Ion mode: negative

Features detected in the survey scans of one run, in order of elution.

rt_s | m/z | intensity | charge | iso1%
1044 | 182.985 | 1.3e1 | - | -
1044 | 118.903 | 3.5e1 | - | -
1044 | 473.268 | 1.6e1 | - | -
1045 | 216.847 | 1.9e1 | - | -
1045 | 485.282 | 3.7e1 | - | -
1045 | 759.609 | 2.1e1 | - | -
1046 | 681.518 | 4.0e1 | - | -
1046 | 925.221 | 2.2e1 | - | -
1046 | 887.704 | 9.7e0 | - | -
1046 | 581.485 | 8.1e0 | - | -
1047 | 218.825 | 4.5e1 | - | -
1047 | 691.535 | 2.5e1 | - | -
1047 | 637.141 | 1.3e1 | - | -
1047 | 683.513 | 3.1e1 | - | -
1047 | 407.269 | 2.0e1 | - | -
1047 | 195.812 | 1.3e1 | - | -
1047 | 573.185 | 9.5e0 | - | -
1048 | 572.429 | 2.4e1 | - | -
1048 | 145.923 | 1.2e1 | - | -
1048 | 749.509 | 1.0e1 | - | -
1048 | 137.891 | 1.7e1 | - | -
1048 | 901.690 | 1.3e1 | - | -
1048 | 162.843 | 9.1e0 | - | -
1049 | 222.840 | 2.0e1 | - | -
1049 | 125.930 | 1.2e1 | - | -
1049 | 135.898 | 4.0e1 | - | -
1049 | 713.176 | 2.5e1 | - | -
1049 | 160.843 | 1.4e1 | - | -
1049 | 1352.006 | 5.1e0 | - | -
1050 | 236.822 | 3.2e1 | - | -
1050 | 693.524 | 1.1e1 | - | -
1050 | 573.175 | 1.1e1 | - | -
1050 | 755.528 | 7.1e0 | - | -
1050 | 727.501 | 1.4e1 | - | -
1051 | 197.859 | 1.3e1 | - | -
1051 | 150.892 | 1.9e1 | - | -
1051 | 168.996 | 9.0e0 | - | -
1051 | 113.988 | 5.3e0 | - | -
1052 | 699.485 | 3.2e1 | - | -
1052 | 611.473 | 9.1e0 | - | -
1052 | 466.363 | 3.7e1 | - | -
1052 | 236.815 | 2.8e1 | - | -
1052 | 184.861 | 2.5e1 | - | -
1052 | 885.670 | 2.1e1 | - | -
1052 | 668.515 | 1.7e1 | - | -
1052 | 735.502 | 1.2e1 | - | -
1052 | 751.602 | 9.1e0 | - | -
1053 | 759.615 | 2.0e1 | - | -
1053 | 573.435 | 1.7e1 | - | -
1053 | 486.297 | 1.5e1 | - | -
1053 | 653.479 | 1.3e1 | - | -
1053 | 789.219 | 9.1e0 | - | -
1053 | 925.238 | 2.2e1 | - | -
1053 | 132.906 | 1.8e1 | - | -
1053 | 235.817 | 1.4e1 | - | -
1053 | 889.670 | 1.3e1 | - | -
1053 | 265.150 | 1.0e1 | - | -
1053 | 264.169 | 8.1e0 | - | -
1054 | 713.504 | 1.8e1 | - | -
1054 | 477.335 | 8.5e0 | - | -
1054 | 201.858 | 3.4e1 | - | -
1054 | 917.661 | 2.1e1 | - | -
1054 | 668.524 | 1.7e1 | - | -
1055 | 263.163 | 2.3e1 | - | -
1055 | 145.928 | 1.2e1 | - | -
1055 | 695.537 | 3.4e1 | - | -
1055 | 467.319 | 3.1e1 | - | -
1055 | 325.185 | 2.9e1 | - | -
1055 | 338.773 | 9.2e0 | - | -
1056 | 763.567 | 1.7e1 | - | -
1056 | 926.243 | 1.5e1 | - | -
1056 | 225.800 | 3.0e1 | - | -
1056 | 572.431 | 2.1e1 | - | -
1056 | 1119.835 | 1.6e1 | - | -
1056 | 132.923 | 1.4e1 | - | -
1056 | 127.901 | 1.0e1 | - | -
1057 | 214.832 | 4.5e1 | - | -
1057 | 485.280 | 3.3e1 | - | -
1057 | 709.543 | 1.4e1 | - | -
1057 | 203.870 | 1.3e1 | - | -
1057 | 202.884 | 8.0e0 | - | -
1058 | 916.678 | 2.0e1 | - | -
1058 | 671.500 | 2.5e1 | - | -
1058 | 102.932 | 1.4e1 | - | -
1058 | 312.733 | 1.2e1 | - | -
1058 | 573.170 | 8.1e0 | - | -
1059 | 683.520 | 2.3e1 | - | -
1059 | 888.635 | 1.1e1 | - | -
1059 | 791.555 | 6.4e0 | - | -
1059 | 473.254 | 3.4e1 | - | -
1059 | 325.177 | 2.1e1 | - | -
1060 | 407.268 | 2.9e1 | - | -
1060 | 667.522 | 1.2e1 | - | -
1060 | 714.192 | 9.1e0 | - | -
1060 | 929.668 | 1.2e1 | - | -
1061 | 529.428 | 4.2e1 | - | -
1061 | 639.489 | 1.2e1 | - | -
1061 | 114.934 | 3.5e1 | - | -
1062 | 212.841 | 1.3e1 | - | -
1062 | 691.529 | 2.5e1 | - | -
1063 | 485.285 | 3.3e1 | - | -
1063 | 349.227 | 1.6e1 | - | -
1063 | 137.892 | 1.4e1 | - | -
1063 | 178.838 | 9.1e0 | - | -
1063 | 719.466 | 3.5e1 | - | -
1063 | 135.895 | 3.3e1 | - | -
1063 | 723.568 | 2.5e1 | - | -
1063 | 225.799 | 1.3e1 | - | -
1065 | 125.928 | 2.6e1 | - | -
1065 | 263.167 | 2.6e1 | - | -
1065 | 713.184 | 1.5e1 | - | -
1065 | 139.943 | 1.4e1 | - | -
1065 | 641.504 | 1.1e1 | - | -
1065 | 197.858 | 1.0e1 | - | -
1066 | 132.866 | 3.5e1 | - | -
1067 | 339.210 | 2.7e1 | - | -
1067 | 761.614 | 1.3e1 | - | -
1067 | 759.600 | 1.7e1 | - | -
1067 | 102.939 | 1.4e1 | - | -
1067 | 872.656 | 7.9e0 | - | -
1072 | 262.765 | 3.6e1 | - | -
1074 | 143.865 | 3.6e1 | - | -
1074 | 316.737 | 3.7e1 | - | -
1074 | 122.893 | 3.5e1 | - | -
1074 | 157.861 | 3.1e1 | - | -
1074 | 342.725 | 2.7e1 | - | -
1075 | 209.835 | 2.5e1 | - | -
1075 | 567.673 | 1.7e1 | - | -
1075 | 652.622 | 2.5e1 | - | -
1075 | 552.629 | 1.7e1 | - | -
1075 | 662.610 | 1.4e1 | - | -
1076 | 136.874 | 4.2e1 | - | -
1076 | 182.899 | 3.2e1 | - | -
1076 | 299.819 | 2.6e1 | - | -
1076 | 180.853 | 2.3e1 | - | -
1076 | 280.774 | 1.5e1 | - | -
1076 | 809.512 | 1.1e1 | - | -
1076 | 170.870 | 4.3e1 | - | -
1076 | 443.759 | 2.8e1 | - | -
1076 | 138.869 | 2.7e1 | - | -
1076 | 425.694 | 2.1e1 | - | -
1076 | 112.987 | 2.0e1 | - | -
1076 | 732.535 | 1.8e1 | - | -
1077 | 560.689 | 4.4e1 | - | -
1077 | 135.903 | 3.9e1 | - | -
1077 | 134.871 | 3.7e1 | - | -
1077 | 138.874 | 2.8e1 | - | -
1077 | 172.869 | 4.1e1 | - | -
1077 | 646.625 | 3.3e1 | - | -
1077 | 613.641 | 2.5e1 | - | -
1077 | 459.740 | 2.1e1 | - | -
1077 | 418.791 | 1.9e1 | - | -
1077 | 104.917 | 1.3e1 | - | -
1078 | 687.618 | 4.0e1 | - | -
1078 | 699.620 | 3.7e1 | - | -
1078 | 619.645 | 2.7e1 | - | -
1078 | 626.640 | 2.5e1 | - | -
1078 | 738.563 | 1.8e1 | - | -
1078 | 215.865 | 1.5e1 | - | -
1078 | 568.687 | 3.6e1 | - | -
1078 | 435.719 | 2.4e1 | - | -
1078 | 354.775 | 2.1e1 | - | -
1078 | 260.863 | 2.0e1 | - | -
1078 | 376.794 | 2.0e1 | - | -
1078 | 171.874 | 1.7e1 | - | -
1078 | 398.765 | 1.6e1 | - | -
1078 | 183.015 | 1.2e1 | - | -
1079 | 182.895 | 3.6e1 | - | -
1079 | 531.690 | 3.2e1 | - | -
1079 | 362.795 | 1.9e1 | - | -
1079 | 790.581 | 1.7e1 | - | -
1079 | 841.504 | 1.5e1 | - | -
1079 | 379.779 | 3.8e1 | - | -
1079 | 572.692 | 2.6e1 | - | -
1079 | 640.647 | 2.5e1 | - | -
1079 | 802.586 | 1.8e1 | - | -
1079 | 387.784 | 1.3e1 | - | -
1079 | 905.500 | 1.2e1 | - | -
1080 | 654.639 | 3.2e1 | - | -
1080 | 335.796 | 2.9e1 | - | -
1080 | 261.874 | 2.5e1 | - | -
1080 | 347.797 | 2.5e1 | - | -
1080 | 290.801 | 2.1e1 | - | -
1080 | 190.879 | 1.8e1 | - | -
1080 | 571.691 | 1.7e1 | - | -
1080 | 274.868 | 1.6e1 | - | -
1080 | 581.650 | 1.6e1 | - | -
1080 | 424.783 | 3.9e1 | - | -
1080 | 638.641 | 3.3e1 | - | -
1080 | 788.550 | 2.6e1 | - | -
1080 | 129.880 | 2.4e1 | - | -
1080 | 138.909 | 2.4e1 | - | -
1080 | 101.939 | 1.8e1 | - | -
1081 | 525.707 | 4.2e1 | - | -
1081 | 669.625 | 2.1e1 | - | -
1081 | 308.865 | 1.9e1 | - | -
1081 | 130.889 | 1.5e1 | - | -
1081 | 134.989 | 9.3e0 | - | -
1081 | 423.769 | 9.1e0 | - | -
1081 | 642.652 | 2.8e1 | - | -
1081 | 574.685 | 2.2e1 | - | -
1081 | 798.564 | 2.0e1 | - | -
1081 | 478.728 | 1.8e1 | - | -
1081 | 461.792 | 1.4e1 | - | -
1081 | 162.933 | 1.0e1 | - | -
1082 | 190.875 | 2.4e1 | - | -
1082 | 101.943 | 1.8e1 | - | -
1083 | 673.649 | 2.4e1 | - | -
1083 | 757.576 | 2.0e1 | - | -
1083 | 264.868 | 1.6e1 | - | -
1083 | 835.504 | 1.0e1 | - | -
1083 | 706.596 | 3.1e1 | - | -
1083 | 459.729 | 2.4e1 | - | -
1083 | 182.894 | 2.0e1 | - | -
1084 | 525.715 | 4.3e1 | - | -
1084 | 674.635 | 1.1e1 | - | -
1084 | 447.725 | 6.1e0 | - | -
1084 | 554.708 | 2.7e1 | - | -
1084 | 788.571 | 2.5e1 | - | -
1084 | 346.783 | 1.1e1 | - | -
1084 | 827.542 | 9.6e0 | - | -
1085 | 424.778 | 3.6e1 | - | -
1085 | 421.791 | 1.8e1 | - | -
1085 | 105.934 | 1.3e1 | - | -
1085 | 146.892 | 8.1e0 | - | -
1085 | 186.881 | 1.8e1 | - | -
1085 | 134.876 | 1.1e1 | - | -
1086 | 537.716 | 2.3e1 | - | -
1086 | 726.586 | 1.5e1 | - | -
1086 | 191.926 | 1.1e1 | - | -
1086 | 103.952 | 9.1e0 | - | -
1087 | 582.684 | 1.8e1 | - | -
1087 | 324.762 | 9.1e0 | - | -
1087 | 132.866 | 8.1e0 | - | -
1087 | 615.697 | 3.4e1 | - | -
1087 | 656.651 | 2.2e1 | - | -
1087 | 714.610 | 1.4e1 | - | -
1087 | 206.921 | 7.1e0 | - | -
1088 | 117.930 | 1.3e1 | - | -
1088 | 650.660 | 7.1e0 | - | -
1088 | 671.637 | 1.9e1 | - | -
1088 | 414.753 | 1.3e1 | - | -
1088 | 176.856 | 7.1e0 | - | -
1089 | 334.789 | 3.6e1 | - | -
1089 | 103.918 | 2.4e1 | - | -
1089 | 274.862 | 1.0e1 | - | -
1089 | 540.688 | 8.2e0 | - | -
1089 | 299.814 | 6.1e0 | - | -
1089 | 330.790 | 1.0e1 | - | -
1090 | 469.783 | 4.0e1 | - | -
1090 | 116.925 | 2.6e1 | - | -
1090 | 638.662 | 1.4e1 | - | -
1090 | 493.714 | 1.2e1 | - | -
1090 | 326.824 | 7.1e0 | - | -
1090 | 703.632 | 1.0e1 | - | -
1091 | 150.918 | 1.2e1 | - | -
1091 | 250.837 | 9.1e0 | - | -
1091 | 253.828 | 8.4e0 | - | -
1091 | 215.862 | 6.1e0 | - | -
1091 | 218.867 | 3.5e1 | - | -
1091 | 129.879 | 1.5e1 | - | -
1091 | 716.635 | 1.2e1 | - | -
1091 | 162.986 | 1.1e1 | - | -
1091 | 101.940 | 8.0e0 | - | -
1092 | 424.786 | 2.3e1 | - | -
1092 | 379.789 | 1.2e1 | - | -
1092 | 593.666 | 5.1e0 | - | -
1092 | 288.802 | 4.1e0 | - | -
1093 | 298.813 | 6.2e0 | - | -
1093 | 147.942 | 5.1e0 | - | -
1094 | 134.986 | 9.1e0 | - | -
1094 | 364.799 | 2.2e1 | - | -
1095 | 336.794 | 1.2e1 | - | -
1095 | 613.658 | 8.1e0 | - | -
1095 | 118.992 | 5.8e0 | - | -
1095 | 218.869 | 3.9e1 | - | -
1095 | 183.014 | 1.7e1 | - | -
1095 | 610.639 | 5.1e0 | - | -
1096 | 453.775 | 2.7e1 | - | -
1096 | 219.868 | 1.2e1 | - | -
1096 | 150.915 | 1.0e1 | - | -
1096 | 188.932 | 8.1e0 | - | -
1097 | 152.897 | 2.8e1 | - | -
1097 | 145.933 | 1.6e1 | - | -
1097 | 537.728 | 9.7e0 | - | -
1097 | 524.709 | 4.1e0 | - | -
1098 | 153.905 | 4.1e0 | - | -
1098 | 568.707 | 1.6e1 | - | -
1099 | 453.787 | 2.5e1 | - | -
1099 | 100.953 | 1.2e1 | - | -
1099 | 116.930 | 1.5e1 | - | -
1099 | 364.793 | 1.3e1 | - | -
1099 | 671.633 | 7.1e0 | - | -
1100 | 687.632 | 7.1e0 | - | -
1100 | 689.637 | 3.0e0 | - | -
1101 | 101.942 | 9.1e0 | - | -
1101 | 716.641 | 6.1e0 | - | -
1101 | 521.749 | 5.1e0 | - | -
1101 | 492.733 | 5.1e0 | - | -
1101 | 542.752 | 3.0e0 | - | -
1101 | 352.851 | 1.7e1 | - | -
1101 | 103.922 | 1.5e1 | - | -
1101 | 261.869 | 1.1e1 | - | -
1101 | 162.934 | 7.5e0 | - | -
1101 | 159.898 | 7.1e0 | - | -
1102 | 206.974 | 1.6e1 | - | -
1102 | 136.861 | 3.6e0 | - | -
1102 | 307.860 | 3.0e1 | - | -
1102 | 469.784 | 1.8e1 | - | -
1102 | 150.923 | 9.1e0 | - | -
1102 | 609.650 | 4.1e0 | - | -
1103 | 263.868 | 3.6e1 | - | -
1103 | 183.019 | 1.9e1 | - | -
1103 | 422.767 | 4.1e0 | - | -
1103 | 401.807 | 3.0e0 | - | -
1104 | 642.636 | 8.1e0 | - | -
1104 | 298.832 | 6.9e0 | - | -
1104 | 621.625 | 6.1e0 | - | -
1104 | 345.793 | 5.1e0 | - | -
1104 | 500.712 | 3.0e0 | - | -
1104 | 116.927 | 1.7e1 | - | -
1104 | 849.561 | 4.1e0 | - | -
1105 | 620.647 | 7.1e0 | - | -
1105 | 576.676 | 5.0e0 | - | -
1105 | 323.907 | 4.1e0 | - | -
1105 | 104.928 | 4.1e0 | - | -
1105 | 681.674 | 3.0e0 | - | -
1106 | 162.983 | 1.1e1 | - | -
1106 | 129.883 | 9.1e0 | - | -
1106 | 229.019 | 8.1e0 | - | -
1106 | 146.889 | 6.1e0 | - | -
1106 | 323.850 | 4.1e0 | - | -
1106 | 208.841 | 3.0e0 | - | -
1106 | 621.700 | 2.0e0 | - | -
1107 | 190.929 | 4.4e1 | - | -
1107 | 145.929 | 1.9e1 | - | -
1107 | 391.772 | 6.1e0 | - | -
1107 | 433.773 | 3.0e0 | - | -
1107 | 190.926 | 4.2e1 | - | -
1107 | 161.892 | 9.1e0 | - | -
1107 | 136.912 | 9.1e0 | - | -
1107 | 342.824 | 8.0e0 | - | -
1107 | 180.897 | 6.7e0 | - | -
1108 | 173.868 | 4.5e1 | - | -
1108 | 440.758 | 6.1e0 | - | -
1108 | 498.725 | 5.7e0 | - | -
1108 | 377.803 | 5.1e0 | - | -
1108 | 177.864 | 5.1e0 | - | -
1108 | 128.920 | 4.1e0 | - | -
1108 | 253.845 | 4.1e0 | - | -
1108 | 291.799 | 3.0e0 | - | -
1108 | 153.896 | 2.0e0 | - | -
1108 | 447.834 | 2.7e0 | - | -
1108 | 138.911 | 2.0e0 | - | -
1108 | 138.008 | 2.0e0 | - | -
1108 | 579.685 | 2.0e0 | - | -
1109 | 572.713 | 7.1e0 | - | -
1109 | 482.745 | 5.1e0 | - | -
1109 | 607.676 | 4.1e0 | - | -
1109 | 100.923 | 3.0e0 | - | -
1109 | 263.872 | 2.7e1 | - | -
1109 | 183.010 | 1.6e1 | - | -
1109 | 164.893 | 8.1e0 | - | -
1109 | 339.829 | 4.1e0 | - | -
1109 | 184.872 | 3.0e0 | - | -
1110 | 118.993 | 8.1e0 | - | -
1110 | 147.936 | 3.0e0 | - | -
1110 | 487.729 | 3.0e0 | - | -
1110 | 290.806 | 3.0e0 | - | -
1110 | 144.895 | 4.1e0 | - | -
1110 | 230.870 | 4.1e0 | - | -
1110 | 260.879 | 4.1e0 | - | -
1111 | 174.879 | 1.8e1 | - | -
1111 | 261.870 | 6.1e0 | - | -
1111 | 114.940 | 4.1e0 | - | -
1111 | 343.801 | 4.1e0 | - | -
1111 | 388.782 | 4.1e0 | - | -
1111 | 537.717 | 4.1e0 | - | -
1111 | 307.858 | 3.1e1 | - | -
1111 | 134.861 | 4.1e0 | - | -
1111 | 470.777 | 3.0e0 | - | -
1112 | 152.893 | 1.8e1 | - | -
1112 | 296.825 | 5.1e0 | - | -
1112 | 455.780 | 9.1e0 | - | -
1112 | 317.788 | 3.0e0 | - | -
1112 | 202.869 | 3.0e0 | - | -
1113 | 275.022 | 3.0e0 | - | -
1113 | 234.827 | 2.0e0 | - | -
1113 | 611.695 | 3.0e0 | - | -
1114 | 334.786 | 9.1e0 | - | -
1114 | 118.997 | 7.1e0 | - | -
1114 | 115.924 | 5.1e0 | - | -
1114 | 570.709 | 8.7e0 | - | -
1114 | 104.935 | 4.1e0 | - | -
1114 | 287.764 | 3.0e0 | - | -
1114 | 637.629 | 2.0e0 | - | -
1115 | 206.921 | 6.1e0 | - | -
1115 | 144.950 | 5.1e0 | - | -
1115 | 171.868 | 3.0e0 | - | -
1115 | 152.896 | 2.2e1 | - | -
